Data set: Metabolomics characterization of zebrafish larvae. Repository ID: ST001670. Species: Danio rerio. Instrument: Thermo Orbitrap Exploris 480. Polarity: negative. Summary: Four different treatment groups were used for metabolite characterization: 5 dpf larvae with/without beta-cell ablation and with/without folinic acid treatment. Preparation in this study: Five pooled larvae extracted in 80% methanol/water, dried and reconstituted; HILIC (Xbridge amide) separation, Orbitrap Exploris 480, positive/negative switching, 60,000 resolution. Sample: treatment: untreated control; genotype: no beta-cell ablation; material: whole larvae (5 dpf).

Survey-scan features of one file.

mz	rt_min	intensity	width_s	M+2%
193.013	6.02	7.0e4	18	-
849.567	6.04	2.0e5	39	-
199.049	6.05	8.8e4	21	-
287.036	6.05	6.5e4	33	-
158.040	6.06	2.3e5	19	-
865.579	6.06	1.5e5	29	-
747.520	6.06	6.3e4	35	-
763.511	6.07	3.2e5	34	-
720.497	6.07	8.0e4	32	-
799.559	6.07	7.6e4	34	-
140.986	6.08	3.5e5	88	-
225.024	6.08	1.0e5	17	-
243.124	6.10	1.3e5	10	-
182.997	6.10	1.2e5	5	-
762.508	6.12	6.6e5	47	-
251.059	6.12	3.9e5	34	-
274.112	6.12	2.5e5	9	-
222.100	6.12	1.9e5	16	-
165.023	6.13	1.4e5	29	-
229.156	6.14	5.3e5	12	-
864.576	6.14	2.9e5	40	-
873.576	6.14	1.3e5	48	-
347.135	6.14	1.2e5	5	-
214.996	6.14	1.0e5	37	-
876.575	6.14	9.3e4	20	-
224.057	6.14	6.4e4	5	-
79.030	6.15	5.4e5	10	-
139.985	6.15	2.6e5	8	-
271.023	6.15	1.4e5	12	-
109.986	6.15	1.3e5	62	-
231.087	6.15	1.3e5	5	-
221.039	6.15	1.1e5	49	-
741.902	6.15	1.1e5	5	-
210.044	6.15	9.4e4	5	-
223.002	6.15	7.2e4	10	-
292.086	6.15	6.7e4	4	-
238.996	6.16	3.9e5	12	36
134.895	6.16	3.1e5	7	-
253.012	6.16	2.9e5	10	-
99.009	6.16	2.8e5	26	-
176.039	6.16	2.4e5	40	-
158.082	6.16	2.4e5	5	-
135.031	6.16	2.0e5	3	-
254.991	6.16	1.9e5	5	-
136.892	6.16	1.4e5	5	-
231.124	6.16	1.1e5	5	-
255.009	6.16	8.6e4	10	-
840.530	6.16	8.2e4	20	-
359.125	6.16	7.5e4	4	-
256.988	6.16	7.1e4	5	-
235.060	6.16	6.6e4	3	-
241.030	6.16	6.4e4	17	-
296.100	6.17	3.4e5	5	-
229.108	6.17	2.3e5	7	-
237.044	6.17	9.9e4	4	-
276.062	6.17	9.5e4	3	-
263.104	6.17	7.6e4	3	-
467.231	6.17	7.5e4	16	-
480.741	6.17	6.8e4	14	-
334.134	6.17	6.2e4	3	-
168.060	6.18	5.9e5	5	-
326.074	6.18	5.2e5	4	11
264.107	6.18	5.0e5	5	-
537.234	6.18	4.1e5	3	-
539.250	6.18	3.1e5	4	-
353.162	6.18	2.7e5	4	-
446.238	6.18	2.1e5	3	-
266.104	6.18	2.1e5	4	-
242.187	6.18	1.9e5	9	-
201.088	6.18	1.8e5	5	-
404.138	6.18	1.8e5	5	-
212.050	6.18	1.7e5	5	-
266.009	6.18	9.5e4	3	-
241.999	6.18	8.0e4	3	-
159.066	6.18	7.7e4	7	-
133.014	6.18	7.4e4	9	-
211.109	6.18	7.3e4	3	-
209.104	6.18	7.1e4	3	-
342.050	6.18	6.7e4	4	-
199.098	6.18	6.6e4	5	-
205.035	6.20	3.9e5	9	-
226.124	6.20	3.7e5	4	-
88.040	6.20	3.6e5	4	-
215.997	6.20	3.3e5	4	-
221.067	6.20	2.4e5	5	-
281.099	6.20	2.2e5	4	-
146.082	6.20	2.0e5	4	-
219.101	6.20	1.6e5	4	-
457.269	6.20	1.6e5	3	-
321.109	6.20	1.5e5	5	-
364.118	6.20	1.5e5	4	-
328.056	6.20	1.4e5	3	-
300.040	6.20	1.4e5	4	-
230.135	6.20	1.2e5	4	-
153.099	6.20	9.3e4	3	-
410.131	6.20	8.4e4	4	-
92.048	6.20	7.8e4	3	-
225.121	6.20	7.8e4	3	-
414.138	6.20	7.6e4	4	-
316.121	6.20	7.5e4	4	-
200.986	6.21	6.6e5	4	-
318.029	6.21	5.4e5	5	-
481.247	6.21	4.1e5	15	-
565.200	6.21	3.8e5	3	-
341.037	6.21	3.6e5	4	-
212.023	6.21	3.5e5	3	-
244.999	6.21	2.9e5	3	-
244.100	6.21	2.7e5	3	-
207.088	6.21	2.5e5	4	-
284.125	6.21	2.3e5	4	-
150.994	6.21	2.1e5	4	-
385.572	6.21	2.0e5	5	-
302.997	6.21	1.7e5	3	-
316.043	6.21	1.6e5	3	-
271.082	6.21	1.6e5	5	-
180.082	6.21	1.6e5	7	-
251.113	6.21	1.5e5	3	-
295.140	6.21	1.4e5	4	-
237.055	6.21	1.4e5	3	-
185.082	6.21	1.2e5	11	-
627.374	6.21	1.2e5	5	-
113.024	6.21	1.1e5	34	-
260.096	6.21	1.1e5	5	-
276.091	6.21	1.1e5	4	-
339.166	6.21	1.1e5	3	-
217.108	6.21	1.1e5	8	-
154.062	6.21	8.9e4	8	-
319.102	6.21	8.3e4	5	-
625.359	6.21	7.9e4	5	-
266.070	6.21	7.2e4	6	-
180.067	6.21	7.2e4	17	-
483.221	6.21	7.0e4	3	-
453.175	6.21	6.9e4	4	-
273.098	6.21	5.9e4	4	-
328.045	6.22	4.7e5	4	-
287.125	6.22	3.6e5	4	-
152.996	6.22	3.5e5	5	-
95.025	6.22	3.5e5	30	-
75.009	6.22	3.5e5	3	-
147.030	6.22	3.2e5	4	-
482.254	6.22	3.2e5	16	-
119.035	6.22	3.1e5	12	-
198.034	6.22	3.1e5	5	-
167.079	6.22	2.8e5	4	-
154.044	6.22	2.7e5	5	-
403.162	6.22	2.6e5	4	-
446.014	6.22	2.6e5	4	-
362.084	6.22	2.4e5	5	-
236.035	6.22	2.4e5	3	-
278.070	6.22	2.3e5	7	-
174.077	6.22	2.1e5	5	-
305.018	6.22	1.9e5	4	-
156.006	6.22	1.8e5	5	-
342.060	6.22	1.7e5	4	-
215.056	6.22	1.7e5	5	-
379.172	6.22	1.7e5	3	-
171.066	6.22	1.3e5	6	-
231.099	6.22	1.3e5	5	-
385.070	6.22	1.1e5	3	-
314.056	6.22	1.1e5	3	-
480.239	6.22	1.1e5	8	-
217.072	6.22	1.0e5	6	-
159.041	6.22	1.0e5	4	-
287.143	6.22	9.9e4	7	-
468.238	6.22	9.1e4	3	-
288.098	6.22	8.7e4	4	-
550.116	6.22	8.2e4	3	-
149.046	6.22	7.6e4	8	-
198.992	6.22	7.6e4	4	-
86.523	6.22	7.5e4	3	-
203.092	6.22	7.1e4	7	-
162.023	6.22	6.1e4	20	-
291.126	6.22	6.1e4	4	-
317.073	6.23	7.3e5	5	-
260.023	6.23	6.5e5	4	-
145.014	6.23	6.3e5	4	-
168.981	6.23	5.6e5	4	-
529.128	6.23	3.7e5	3	-
369.178	6.23	3.5e5	4	-
693.186	6.23	3.5e5	3	-
163.061	6.23	3.3e5	4	-
116.035	6.23	3.2e5	5	-
169.081	6.23	2.6e5	4	-
305.045	6.23	2.4e5	5	-
137.036	6.23	2.3e5	4	-
209.012	6.23	2.2e5	5	-
187.073	6.23	2.0e5	5	-
144.006	6.23	1.9e5	4	-
159.030	6.23	1.9e5	5	-
77.016	6.23	1.7e5	3	-
282.084	6.23	1.6e5	4	-
290.034	6.23	1.6e5	4	-
130.051	6.23	1.5e5	5	-
538.116	6.23	1.4e5	4	-
176.056	6.23	1.3e5	4	-
214.029	6.23	1.2e5	5	-
175.061	6.23	1.1e5	5	-
455.131	6.23	1.0e5	5	-
551.111	6.23	9.5e4	3	-
141.020	6.23	9.0e4	41	-
260.088	6.23	8.6e4	3	-
492.111	6.23	7.8e4	3	-
96.960	6.23	7.1e4	7	-
340.144	6.23	6.8e4	3	-
143.035	6.23	6.0e4	12	-
183.029	6.24	6.3e5	5	-
215.104	6.24	4.5e5	5	-
154.966	6.24	4.0e5	4	-
387.053	6.24	3.2e5	4	-
165.005	6.24	3.1e5	5	-
96.020	6.24	2.9e5	5	-
365.071	6.24	2.8e5	3	-
216.999	6.24	2.6e5	4	-
171.030	6.24	2.6e5	5	-
211.001	6.24	2.5e5	5	-
538.202	6.24	2.4e5	3	-
481.748	6.24	2.3e5	16	-
300.193	6.24	2.0e5	4	-
216.018	6.24	1.8e5	3	-
293.081	6.24	1.7e5	5	-
316.069	6.24	1.6e5	5	-
494.254	6.24	1.5e5	14	-
370.120	6.24	1.2e5	6	-
171.041	6.24	1.1e5	4	-
144.067	6.24	1.1e5	5	-
267.074	6.24	1.0e5	5	-
142.051	6.24	9.7e4	6	-
242.078	6.24	9.3e4	5	-
74.025	6.24	8.6e4	5	-
144.030	6.24	7.9e4	7	-
304.138	6.24	7.6e4	3	-
161.009	6.24	7.6e4	7	-
457.247	6.24	6.5e4	9	-
112.015	6.24	6.3e4	11	-
85.030	6.25	3.5e5	8	-
111.009	6.25	3.0e5	7	-
179.056	6.25	2.7e5	7	-
544.128	6.25	1.6e5	3	-
178.026	6.25	1.6e5	9	-
163.025	6.25	1.6e5	5	-
153.086	6.25	1.3e5	7	-
446.097	6.25	1.2e5	4	-
199.073	6.25	1.2e5	5	-
194.049	6.25	1.2e5	3	-
250.019	6.25	9.8e4	3	-
340.224	6.25	8.9e4	8	-
414.236	6.25	7.8e4	4	-
302.212	6.25	6.9e4	5	-
217.083	6.26	3.8e5	5	-
259.013	6.26	2.1e5	6	-
247.112	6.26	2.0e5	3	-
167.061	6.26	1.9e5	4	-
261.028	6.26	1.7e5	5	-
192.051	6.26	1.6e5	5	-
225.088	6.26	1.5e5	3	-
391.139	6.26	1.4e5	5	-
134.036	6.26	1.4e5	6	-
189.040	6.26	1.3e5	5	-
588.143	6.26	1.1e5	4	-
775.952	6.26	1.0e5	4	-
265.119	6.26	1.0e5	3	-
196.073	6.26	8.7e4	4	-
138.020	6.26	8.4e4	4	-
166.013	6.26	7.9e4	3	-
317.231	6.26	7.1e4	4	-
318.062	6.26	6.5e4	5	-
266.115	6.26	6.5e4	3	-
236.060	6.26	6.4e4	3	-
152.060	6.27	7.5e5	4	-
343.123	6.27	4.3e5	5	-
199.038	6.27	3.0e5	5	-
250.058	6.27	2.0e5	5	-
221.093	6.27	1.6e5	3	-
279.135	6.27	1.6e5	3	-
119.026	6.27	1.5e5	3	-
762.944	6.27	1.5e5	4	-
350.109	6.27	1.3e5	5	-
326.054	6.27	9.5e4	4	-
474.236	6.27	9.1e4	5	-
330.204	6.27	9.0e4	4	-
429.091	6.27	8.2e4	3	-
234.124	6.27	6.5e4	3	-
244.015	6.29	6.1e5	5	-
317.126	6.29	2.2e5	4	-
251.104	6.29	1.9e5	8	-
734.912	6.29	1.2e5	5	-
342.120	6.29	9.0e4	4	-
748.928	6.29	8.7e4	5	-
288.120	6.29	7.4e4	6	-
394.103	6.29	7.2e4	3	-
261.125	6.29	6.8e4	3	-
215.140	6.30	2.9e5	4	-
180.053	6.30	2.6e5	11	-
96.970	6.30	2.5e5	29	-
134.049	6.30	1.8e5	4	-
385.246	6.30	1.3e5	4	-
121.025	6.30	1.2e5	7	-
316.188	6.30	1.0e5	4	-
257.078	6.30	9.9e4	5	-
108.029	6.30	9.5e4	7	-
103.004	6.30	8.4e4	41	-
770.942	6.30	7.9e4	4	-
784.957	6.30	7.0e4	3	-
178.053	6.31	7.1e5	5	-
227.961	6.31	2.0e5	5	-
304.034	6.31	1.4e5	13	-
346.079	6.31	1.4e5	3	-
320.062	6.31	1.1e5	5	-
195.061	6.31	9.5e4	6	-
177.050	6.31	9.2e4	6	-
290.115	6.31	8.1e4	5	-
728.895	6.32	2.7e5	4	-
272.057	6.32	1.3e5	5	-
210.104	6.32	1.2e5	3	-
292.131	6.32	1.1e5	4	-
253.110	6.32	9.2e4	4	-
200.023	6.32	7.9e4	3	-
256.109	6.32	7.6e4	3	-
160.043	6.32	7.4e4	5	-
202.029	6.33	6.2e5	5	-
272.162	6.33	5.0e5	4	-
229.083	6.33	1.0e5	4	-
388.091	6.33	7.7e4	5	-
373.078	6.34	4.0e5	16	-
252.074	6.34	3.8e5	9	-
308.138	6.34	1.1e5	4	-
73.030	6.34	7.6e4	12	-
215.093	6.34	6.9e4	7	-
247.094	6.35	5.9e5	6	-
405.104	6.35	3.6e5	16	-
103.022	6.35	3.6e5	5	-
161.046	6.35	3.4e5	13	-
287.052	6.35	2.4e5	5	-
387.134	6.35	1.6e5	6	-
206.094	6.35	1.4e5	8	-
344.040	6.35	1.3e5	14	-
737.899	6.35	1.0e5	5	-
401.183	6.35	8.8e4	3	-
887.450	6.36	2.7e5	6	-
278.115	6.36	8.6e4	5	-
501.665	6.36	7.5e4	12	-
260.104	6.38	4.2e5	5	-
189.020	6.38	1.9e5	11	-
339.075	6.38	1.6e5	14	-
264.051	6.38	1.4e5	7	-
197.022	6.38	8.5e4	4	-
261.041	6.38	8.4e4	8	-
281.114	6.38	6.6e4	5	-
736.891	6.38	6.6e4	3	-
118.016	6.38	5.9e4	22	-
307.049	6.38	5.9e4	13	-
89.024	6.39	6.9e5	6	-
203.056	6.39	6.5e5	20	-
305.081	6.39	3.9e5	7	-
441.080	6.39	3.7e5	12	-
325.060	6.39	2.4e5	15	-
319.097	6.39	1.9e5	7	-
357.086	6.39	1.3e5	14	-
223.002	6.39	1.1e5	31	-
287.036	6.39	9.6e4	15	-
527.144	6.39	8.8e4	9	-
75.036	6.39	8.5e4	8	-
219.955	6.39	7.3e4	9	-
231.135	6.40	4.4e5	8	-
103.022	6.40	3.8e5	5	-
283.069	6.40	1.0e5	6	-
537.665	6.40	1.0e5	7	-
221.958	6.40	9.8e4	9	-
341.054	6.40	9.4e4	12	-
178.991	6.40	6.8e4	14	-
281.029	6.40	6.5e4	9	-
88.004	6.41	3.5e5	5	-
297.090	6.41	2.5e5	7	-
255.009	6.41	6.1e4	15	-
93.009	6.42	6.4e5	25	-
121.027	6.42	2.6e5	7	-
271.023	6.42	1.0e5	13	-
304.138	6.42	7.9e4	4	-
235.109	6.42	7.8e4	4	-
203.067	6.43	5.2e5	5	-
201.125	6.43	4.7e5	5	-
280.086	6.43	3.2e5	6	-
173.057	6.43	1.3e5	5	-
443.077	6.43	1.1e5	11	-
194.906	6.43	7.9e4	12	-
189.008	6.43	7.0e4	5	-
223.028	6.44	2.2e5	5	-
136.892	6.44	1.2e5	15	-
239.044	6.44	7.8e4	5	-
187.072	6.49	5.5e5	8	-
276.078	6.49	5.2e5	7	-
196.090	6.49	2.7e5	9	-
132.868	6.49	2.0e5	7	-
95.025	6.49	1.7e5	7	-
866.445	6.49	7.9e4	5	-
89.024	6.50	6.6e5	15	-
174.017	6.50	6.6e5	10	-
346.089	6.50	6.4e5	5	-
313.060	6.50	5.3e5	10	-
210.983	6.50	3.0e5	10	-
